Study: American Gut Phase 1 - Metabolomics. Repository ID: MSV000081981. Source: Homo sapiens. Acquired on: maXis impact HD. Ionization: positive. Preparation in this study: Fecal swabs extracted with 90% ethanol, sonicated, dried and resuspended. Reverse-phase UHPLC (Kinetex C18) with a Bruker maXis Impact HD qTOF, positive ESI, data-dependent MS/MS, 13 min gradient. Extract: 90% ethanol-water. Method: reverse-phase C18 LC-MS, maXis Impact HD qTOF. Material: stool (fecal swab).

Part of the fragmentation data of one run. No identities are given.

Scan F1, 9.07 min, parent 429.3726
149.094:19 165.091:100 167.067:14 191.108:17 203.110:8 205.122:14 303.234:9 317.244:9 427.307:14 429.376:83

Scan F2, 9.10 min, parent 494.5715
85.098:1 98.984:21 116.991:3 239.146:1 267.172:7 435.362:5 436.363:1 457.324:1 492.552:1 494.567:100

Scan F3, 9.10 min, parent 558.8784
81.029:14 87.042:16 98.980:17 124.086:100 125.088:16 126.067:20 227.201:15 277.215:13 373.285:13 558.878:53

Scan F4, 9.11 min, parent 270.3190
85.102:11 88.076:3 148.085:4 270.316:100

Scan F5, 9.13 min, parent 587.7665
99.081:33 115.076:36 117.089:57 146.112:24 175.133:100 233.174:27 326.261:18 584.457:31 585.409:19 586.044:49

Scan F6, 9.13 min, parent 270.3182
85.099:100 153.085:36 196.886:63 230.139:79 230.247:68

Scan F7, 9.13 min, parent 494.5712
98.984:27 116.994:2 187.035:2 267.171:4 435.355:6 437.366:2 453.331:2 457.347:2 492.548:2 494.567:100

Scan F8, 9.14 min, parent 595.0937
117.092:100 137.111:30 175.133:46 186.123:37 204.154:26 215.149:33 233.177:34 244.167:29 310.309:54 311.294:31

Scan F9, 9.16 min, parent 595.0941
117.090:100 175.131:66 186.123:49 215.146:20 233.178:46 244.168:22 264.271:23 310.303:20 311.305:27 545.361:16

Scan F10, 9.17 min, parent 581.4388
367.358:1 581.440:100

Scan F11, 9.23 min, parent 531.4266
136.086:6 149.098:7 164.083:20 165.090:66 205.120:5 265.106:19 430.381:100 431.384:47 432.379:10 529.349:6

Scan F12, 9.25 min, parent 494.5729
98.983:16 116.994:3 242.285:2 264.268:2 267.130:1 267.166:4 435.366:3 467.963:1 492.520:3 494.567:100

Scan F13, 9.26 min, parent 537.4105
101.070:7 225.039:3 282.280:33 283.277:4 284.293:5 299.300:3 327.340:3 534.368:3 535.441:4 537.413:100

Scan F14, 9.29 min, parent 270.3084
97.064:93 154.182:100 228.229:81

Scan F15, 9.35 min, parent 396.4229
97.068:8 98.103:5 123.087:6 158.163:7 200.201:5 228.227:4 270.316:6 280.092:9 394.320:5 396.419:100

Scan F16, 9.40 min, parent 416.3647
119.084:6 135.085:7 150.067:17 151.075:93 151.105:7 152.078:14 165.092:6 191.105:11 192.111:8 416.364:100

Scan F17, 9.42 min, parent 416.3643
138.068:2 150.067:5 151.075:57 152.081:9 163.076:4 177.092:3 191.105:19 192.109:4 205.123:4 416.365:100

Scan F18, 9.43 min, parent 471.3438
104.989:67 165.087:38 171.134:36 343.179:42 410.370:38 411.362:30 428.382:43 429.375:38 460.113:32 468.417:100

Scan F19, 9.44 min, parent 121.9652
121.074:4 121.965:100 122.094:8

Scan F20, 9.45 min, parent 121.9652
80.940:7 121.966:100

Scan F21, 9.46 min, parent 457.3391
165.163:11 187.032:8 277.218:8 289.165:8 361.346:6 455.123:6 455.213:6 455.263:6 455.368:11 457.337:100

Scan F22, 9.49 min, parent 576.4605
112.113:7 165.090:7 263.238:10 299.261:7 527.376:16 573.347:8 573.432:29 574.317:7 574.392:10 576.463:100

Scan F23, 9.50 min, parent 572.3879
81.030:7 227.197:14 284.256:7 505.081:8 570.343:7 570.409:9 570.502:7 570.545:7 570.875:9 572.390:100

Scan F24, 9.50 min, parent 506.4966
88.046:19 149.139:23 224.126:21 264.269:73 311.305:22 365.935:21 503.284:100 504.286:38 504.346:37 506.491:73

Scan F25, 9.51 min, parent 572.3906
85.066:7 137.009:6 175.129:6 280.200:6 479.369:6 554.472:6 569.314:10 570.408:23 570.532:12 572.392:100

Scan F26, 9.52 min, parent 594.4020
227.199:21 228.207:16 299.264:34 310.311:18 311.312:15 313.271:11 314.272:11 591.373:14 592.520:11 594.401:100

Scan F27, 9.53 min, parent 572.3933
109.100:14 371.208:11 551.526:15 552.534:22 553.538:14 569.315:15 569.446:11 570.402:18 570.546:44 572.395:100

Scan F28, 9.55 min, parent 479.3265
98.984:100 228.233:17 256.262:27 267.173:13 293.150:10 310.236:10 409.127:11 435.355:21 476.303:10 479.326:91

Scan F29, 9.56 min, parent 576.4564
110.108:7 139.055:7 165.092:6 175.077:7 227.170:8 572.896:9 573.355:18 573.404:19 574.407:6 576.456:100

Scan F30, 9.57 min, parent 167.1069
107.057:11 124.086:100 149.068:8 167.103:27

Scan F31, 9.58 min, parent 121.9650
121.080:5 121.966:100 122.097:6

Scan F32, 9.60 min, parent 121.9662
98.953:5 121.965:100

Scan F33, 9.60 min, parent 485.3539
119.017:18 133.021:37 134.026:20 218.116:13 234.219:14 265.253:33 397.300:14 483.367:16 483.437:14 485.354:100

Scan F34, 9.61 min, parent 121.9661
121.922:3 121.965:100 122.058:3 122.074:10 122.094:12

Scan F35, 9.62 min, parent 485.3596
100.990:6 133.021:13 183.163:6 265.251:15 361.179:6 393.479:6 403.211:7 483.204:8 483.359:11 485.360:100

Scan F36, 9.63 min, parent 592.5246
117.962:52 138.070:56 305.153:46 310.312:67 358.265:48 506.413:61 537.666:67 576.574:61 589.409:72 590.448:100

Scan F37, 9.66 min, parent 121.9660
98.948:6 121.965:100

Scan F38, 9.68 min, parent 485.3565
119.007:6 159.118:7 231.117:5 332.768:8 371.289:5 414.988:6 425.329:8 441.401:5 483.364:9 485.355:100

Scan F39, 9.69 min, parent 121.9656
103.956:4 108.066:4 121.966:100

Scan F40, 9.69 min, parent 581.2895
101.081:9 127.037:7 186.062:7 193.211:9 452.364:100 453.367:23 537.553:7 563.520:15 578.398:7 579.370:6

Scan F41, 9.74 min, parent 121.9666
121.965:100 122.097:5

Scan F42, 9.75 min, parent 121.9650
83.061:6 98.952:7 103.955:10 121.967:100

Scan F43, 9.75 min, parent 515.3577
98.987:100 256.253:32 327.200:47 353.223:65 411.257:26 434.370:35 512.356:31 512.512:77 513.336:61 513.372:50

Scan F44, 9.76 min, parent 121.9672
103.249:1 121.966:100

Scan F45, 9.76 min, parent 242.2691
84.079:25 85.103:100 112.120:26 173.138:22 196.990:33 201.132:28 223.084:23

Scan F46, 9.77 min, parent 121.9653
121.966:100 122.050:3 122.071:8 122.097:11

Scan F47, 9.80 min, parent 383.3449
87.043:36 130.162:38 175.154:43 187.123:100 215.101:31 217.152:30 258.797:48 297.066:44 327.825:51 338.362:55

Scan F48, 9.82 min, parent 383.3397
90.972:8 137.132:9 160.111:10 188.132:7 221.020:7 339.173:8 340.361:8 354.331:7 381.350:18 383.345:100

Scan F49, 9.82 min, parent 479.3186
82.946:6 98.984:46 215.179:9 227.186:8 267.174:18 311.144:8 312.926:6 435.356:11 477.257:8 479.320:100

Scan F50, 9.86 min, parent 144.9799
121.966:100 123.965:3 131.961:11 144.982:25

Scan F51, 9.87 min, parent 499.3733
133.024:41 151.035:5 203.133:5 440.352:4 465.318:5 496.329:5 496.571:9 497.220:8 497.581:4 499.372:100

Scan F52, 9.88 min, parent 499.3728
83.087:3 133.024:51 134.027:3 152.032:2 411.321:4 411.358:2 412.319:3 457.277:6 496.573:6 499.375:100

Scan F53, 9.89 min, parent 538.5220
101.070:8 252.266:13 264.200:5 264.267:100 265.270:25 282.278:16 499.367:8 502.503:12 520.508:46 521.511:25

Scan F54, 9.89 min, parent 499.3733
133.024:17 251.238:2 283.171:2 411.328:2 415.817:2 457.270:2 457.344:4 496.367:3 496.572:7 499.373:100

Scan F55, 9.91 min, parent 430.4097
97.102:15 135.080:8 165.097:8 191.104:9 215.179:9 270.730:10 317.253:11 415.229:9 428.329:12 430.408:100

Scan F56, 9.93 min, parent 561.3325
80.947:9 125.078:11 126.069:11 264.270:52 265.271:18 282.278:28 499.375:13 546.523:28 559.377:100 561.333:86

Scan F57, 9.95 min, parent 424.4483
90.977:3 121.845:3 200.200:5 201.210:3 202.201:2 253.899:2 257.272:2 375.968:2 422.391:4 424.450:100

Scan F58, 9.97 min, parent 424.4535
89.057:4 163.144:5 172.169:8 200.204:4 239.146:4 284.291:4 383.007:4 408.392:5 414.082:5 424.454:100

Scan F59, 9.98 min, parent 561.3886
195.040:46 252.268:15 264.274:30 282.269:18 310.308:14 528.513:15 546.527:23 559.343:17 559.385:100 559.516:59

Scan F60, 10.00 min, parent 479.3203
98.985:6 124.937:9 176.038:5 201.124:5 226.220:7 251.161:6 261.982:5 267.176:5 311.139:10 479.322:100

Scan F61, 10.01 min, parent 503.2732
105.068:6 201.138:4 244.846:5 275.108:4 457.283:8 458.281:5 500.372:7 500.418:4 501.359:12 503.280:100

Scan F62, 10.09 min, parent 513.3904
133.086:20 135.120:17 147.040:46 148.041:13 212.167:14 469.301:17 502.497:24 505.779:16 511.381:14 513.384:100

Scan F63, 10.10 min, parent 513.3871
101.058:7 133.089:4 147.036:18 216.915:6 260.130:4 268.262:4 345.116:5 510.482:6 511.253:7 513.391:100

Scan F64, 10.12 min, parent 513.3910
87.045:4 147.041:25 148.041:3 189.054:4 344.926:3 411.322:5 511.081:3 511.247:7 511.438:5 513.390:100

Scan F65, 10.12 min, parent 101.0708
100.079:18 101.071:100

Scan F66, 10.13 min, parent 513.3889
124.111:6 133.017:7 147.038:53 378.967:6 412.268:6 436.987:10 510.591:7 511.281:12 511.338:7 513.391:100

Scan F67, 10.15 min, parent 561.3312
84.063:7 184.068:8 262.248:7 280.223:7 516.325:10 547.155:8 552.601:7 559.385:100 559.524:23 561.326:78

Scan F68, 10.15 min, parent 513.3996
90.969:40 133.024:100 165.167:40 201.764:44 229.213:62 300.293:46 333.036:72 425.485:52 429.196:52 469.319:58

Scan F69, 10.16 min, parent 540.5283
165.090:14 256.262:16 282.277:11 284.295:14 302.305:15 522.520:65 523.533:20 537.431:12 538.533:11 540.535:100

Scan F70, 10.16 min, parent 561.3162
183.212:11 311.168:13 458.276:11 515.320:16 516.229:13 517.323:10 546.525:12 559.326:10 559.383:100 559.521:29

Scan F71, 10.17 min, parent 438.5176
98.983:100 116.994:26 195.122:15 239.141:16 269.305:20 273.249:23 393.211:13 395.264:19 399.397:22 420.382:18

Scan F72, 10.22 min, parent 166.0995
81.066:3 83.058:4 84.044:10 124.085:64 125.070:4 125.095:5 148.087:5 166.097:100

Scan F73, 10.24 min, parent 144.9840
121.965:100 122.969:3 123.963:3 131.962:13 144.982:32

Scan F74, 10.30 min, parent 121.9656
121.966:100 122.074:9 122.097:10

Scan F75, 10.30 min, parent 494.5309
133.095:71 260.737:61 290.158:76 300.969:68 307.819:53 376.262:55 427.301:55 450.219:84 457.344:92 492.559:100

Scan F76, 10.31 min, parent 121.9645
98.950:2 121.966:100

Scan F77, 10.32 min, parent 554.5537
266.281:17 273.190:14 280.282:10 284.298:18 298.303:15 516.507:11 536.540:39 537.535:17 539.547:14 554.550:100

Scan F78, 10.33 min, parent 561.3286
151.151:7 263.235:11 264.234:9 487.276:7 515.316:13 557.476:9 558.367:7 559.379:85 559.514:22 561.326:100

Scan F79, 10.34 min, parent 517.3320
81.067:6 219.170:6 413.284:8 441.166:8 454.253:8 469.311:11 476.359:6 514.433:8 515.353:100 515.775:7

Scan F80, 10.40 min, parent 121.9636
107.069:3 121.966:100

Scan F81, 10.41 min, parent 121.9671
121.966:100 122.069:10 122.097:6

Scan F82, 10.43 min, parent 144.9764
121.966:100 131.961:11

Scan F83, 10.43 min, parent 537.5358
244.077:8 255.250:8 281.299:35 282.278:100 283.283:25 284.286:15 299.317:10 310.316:9 326.822:7 537.529:74

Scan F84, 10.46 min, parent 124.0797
80.050:50 83.060:100 121.970:50

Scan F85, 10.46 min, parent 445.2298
147.016:27 377.315:27 378.987:27 399.247:43 422.984:27 429.120:31 442.305:59 442.391:36 443.293:100 443.339:80

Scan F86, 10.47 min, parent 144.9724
121.966:100 123.963:4 131.962:11

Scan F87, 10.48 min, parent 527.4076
133.031:8 226.951:7 242.291:10 262.264:7 405.235:6 439.366:8 524.302:9 524.609:18 525.288:29 527.406:100

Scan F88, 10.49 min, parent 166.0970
124.087:98 125.096:9 166.100:100

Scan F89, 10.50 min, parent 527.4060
109.103:6 133.022:30 153.087:6 265.256:5 326.348:5 476.909:5 501.822:7 524.597:5 525.285:12 527.402:100

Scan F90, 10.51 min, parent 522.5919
133.023:9 226.131:4 462.989:7 466.532:6 479.317:24 480.336:7 482.993:8 516.076:5 520.598:6 522.596:100
